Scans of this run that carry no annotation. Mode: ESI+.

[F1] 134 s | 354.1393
**BIG PEAKS (above 40% of base peak)** 210.039	253.079	221.109
**MID-SIZE PEAKS (10-40%)** 279.094	211.038	222.117
**SMALL PEAKS (below 10%)** 247.120	254.089	280.100	183.031	209.033	255.086	310.141	267.099	129.974	332.211

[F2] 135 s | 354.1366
**BIG PEAKS (above 40% of base peak)** 210.038	253.081	221.108
**MID-SIZE PEAKS (10-40%)** 279.096	254.083	211.041
**SMALL PEAKS (below 10%)** 247.124	209.031	222.111	280.100	212.035	255.077	227.059	248.127

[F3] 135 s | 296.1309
**BIG PEAKS (above 40% of base peak)** 210.038
**MID-SIZE PEAKS (10-40%)** 253.081	211.038	221.110
**SMALL PEAKS (below 10%)** 254.085	209.031	227.068	183.029	228.051	279.095	247.123	81.068	280.082	223.113	212.040

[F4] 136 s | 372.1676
**BIG PEAKS (above 40% of base peak)** 176.083	148.052
**MID-SIZE PEAKS (10-40%)** 148.091
**SMALL PEAKS (below 10%)** 177.088	149.058	355.949	243.940	237.111	271.936	247.934	370.166	133.077	353.954	331.944	287.946	352.167	270.982	100.973

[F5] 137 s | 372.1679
**BIG PEAKS (above 40% of base peak)** 176.084	148.052
**MID-SIZE PEAKS (10-40%)** 148.088
**SMALL PEAKS (below 10%)** 177.086	133.076	243.940	149.052	209.083	271.934

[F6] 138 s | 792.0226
**BIG PEAKS (above 40% of base peak)** 263.141
**MID-SIZE PEAKS (10-40%)** 110.073	310.140	264.144	464.216	311.137
**SMALL PEAKS (below 10%)** 527.740	155.081	492.212	400.199	372.165	528.741	209.104	381.212	273.137	350.150	443.206	415.210

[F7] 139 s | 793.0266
**BIG PEAKS (above 40% of base peak)** 263.140	110.072
**MID-SIZE PEAKS (10-40%)** 264.146	311.136	310.143	527.742	464.211
**SMALL PEAKS (below 10%)** 213.089	492.227	729.930	155.080	415.206	350.146	382.179	655.280	577.270	443.204	705.329

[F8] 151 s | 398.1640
**BIG PEAKS (above 40% of base peak)** 253.081
**MID-SIZE PEAKS (10-40%)** 221.109	279.095	254.084	210.038
**SMALL PEAKS (below 10%)** 172.100	247.125	222.110	280.098	255.078	133.972	146.081	115.959	281.101

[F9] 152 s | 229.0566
**BIG PEAKS (above 40% of base peak)** 157.066
**MID-SIZE PEAKS (10-40%)** 128.064	185.060	139.056	184.053	129.071	131.051	155.061
**SMALL PEAKS (below 10%)** 158.069	145.067	173.061	186.064	168.059	200.049	183.043	103.058	172.052	156.063

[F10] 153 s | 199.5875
**BIG PEAKS (above 40% of base peak)** 139.056	113.107	183.027	177.058
**MID-SIZE PEAKS (10-40%)** 187.019	184.032	196.080	174.977	165.046

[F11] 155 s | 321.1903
**BIG PEAKS (above 40% of base peak)** 108.082	150.093	136.076	168.105
**MID-SIZE PEAKS (10-40%)** 196.098	178.088	126.093	134.098
**SMALL PEAKS (below 10%)** 233.166	109.087	275.178	169.103	137.080	107.076	261.164	234.166	185.063	135.105

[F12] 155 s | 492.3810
**BIG PEAKS (above 40% of base peak)** 474.358
**MID-SIZE PEAKS (10-40%)** 475.360	128.071
**SMALL PEAKS (below 10%)** 476.366	161.137	299.239	281.223

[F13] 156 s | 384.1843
**BIG PEAKS (above 40% of base peak)** 253.081
**MID-SIZE PEAKS (10-40%)** 221.109	279.095	254.084	210.039	247.124
**SMALL PEAKS (below 10%)** 280.100	222.113	158.121	281.094	228.045

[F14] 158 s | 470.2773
**BIG PEAKS (above 40% of base peak)** 345.181
**MID-SIZE PEAKS (10-40%)** 346.186	344.175
**SMALL PEAKS (below 10%)** 166.091	180.106	126.086	286.171	273.161	269.074	124.078	337.203	201.063	271.141	194.078	216.126	209.111	302.111	285.154

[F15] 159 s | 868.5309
**BIG PEAKS (above 40% of base peak)** 253.196	129.056	850.499	866.497	271.211	157.104	851.493
**MID-SIZE PEAKS (10-40%)** 163.060	260.046	287.061	414.363	151.086	114.090	147.045	157.133	254.200	205.059	155.065

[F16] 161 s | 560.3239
**BIG PEAKS (above 40% of base peak)** 177.116	283.176	133.083
**MID-SIZE PEAKS (10-40%)** 387.218	558.375	558.310	147.045	144.077	349.177	225.074	509.306	557.798	286.958	381.106	409.138	542.995	507.272

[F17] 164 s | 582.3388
**BIG PEAKS (above 40% of base peak)** 177.113	133.089	558.013	579.309	221.136	523.268	475.981	579.815	181.049	89.061
**MID-SIZE PEAKS (10-40%)** 393.974	256.211	393.205	149.090	580.838	463.282	579.861	199.097

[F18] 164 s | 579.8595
**BIG PEAKS (above 40% of base peak)** 133.088	177.113
**MID-SIZE PEAKS (10-40%)** 89.060	117.090	339.224	287.144	283.174	479.249	175.098
**SMALL PEAKS (below 10%)** 166.089	221.136	557.300	251.095	188.109	331.172	567.286	523.263	245.047

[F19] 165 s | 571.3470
**BIG PEAKS (above 40% of base peak)** 133.087	177.113
**MID-SIZE PEAKS (10-40%)** 89.061	221.139
**SMALL PEAKS (below 10%)** 479.236	523.280	239.149	117.097	551.293	134.093	283.149	201.114	178.111	375.213	463.248	393.212	391.199	305.157

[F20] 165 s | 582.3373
**BIG PEAKS (above 40% of base peak)** 177.116	558.011	133.088	221.140
**MID-SIZE PEAKS (10-40%)** 419.166	375.201	579.323	396.325	89.061	580.821	524.269	579.814	166.093	130.088	438.146	437.243	525.286	265.164

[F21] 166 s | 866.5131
**BIG PEAKS (above 40% of base peak)** 622.035	147.046

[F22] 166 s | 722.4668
**BIG PEAKS (above 40% of base peak)** 720.426	622.018	111.114
**MID-SIZE PEAKS (10-40%)** 385.090	695.005	273.000

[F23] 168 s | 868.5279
**BIG PEAKS (above 40% of base peak)** 866.493

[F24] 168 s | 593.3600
**BIG PEAKS (above 40% of base peak)** 133.086	177.113
**MID-SIZE PEAKS (10-40%)** 89.060	316.123	283.174	317.122	221.139
**SMALL PEAKS (below 10%)** 178.120	287.148	463.258	134.090	166.092	199.095	175.102	441.203	450.162	345.174	567.290

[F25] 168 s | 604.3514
**BIG PEAKS (above 40% of base peak)** 133.087	177.112
**MID-SIZE PEAKS (10-40%)** 601.833	398.342	144.078	339.225	602.338	601.335	89.059	221.140	188.104	399.345	166.092	283.178	523.281
**SMALL PEAKS (below 10%)** 569.315	234.993	479.248

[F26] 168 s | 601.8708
**BIG PEAKS (above 40% of base peak)** 133.087	177.114
**MID-SIZE PEAKS (10-40%)** 398.342	89.060	221.139	144.079	283.182	251.080	337.206	525.291	399.334	331.173	445.750
**SMALL PEAKS (below 10%)** 277.000	560.385	166.094	479.247	339.225

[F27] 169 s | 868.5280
**BIG PEAKS (above 40% of base peak)** 868.508

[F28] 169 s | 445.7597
**BIG PEAKS (above 40% of base peak)** 398.342
**MID-SIZE PEAKS (10-40%)** 399.344	428.315
**SMALL PEAKS (below 10%)** 400.345	98.099	430.330	429.322	129.057	380.340	147.063	372.722

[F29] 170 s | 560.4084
**BIG PEAKS (above 40% of base peak)** 558.378

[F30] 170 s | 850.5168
**BIG PEAKS (above 40% of base peak)** 850.496

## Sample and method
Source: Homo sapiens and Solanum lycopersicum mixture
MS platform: maXis
This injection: extract: 70/30 methanol/water, SPE Oasis HLB; serum percent: 50; material: mixture of human serum (NIST SRM 1950), human fecal extracts and tomato seedling extract
Title: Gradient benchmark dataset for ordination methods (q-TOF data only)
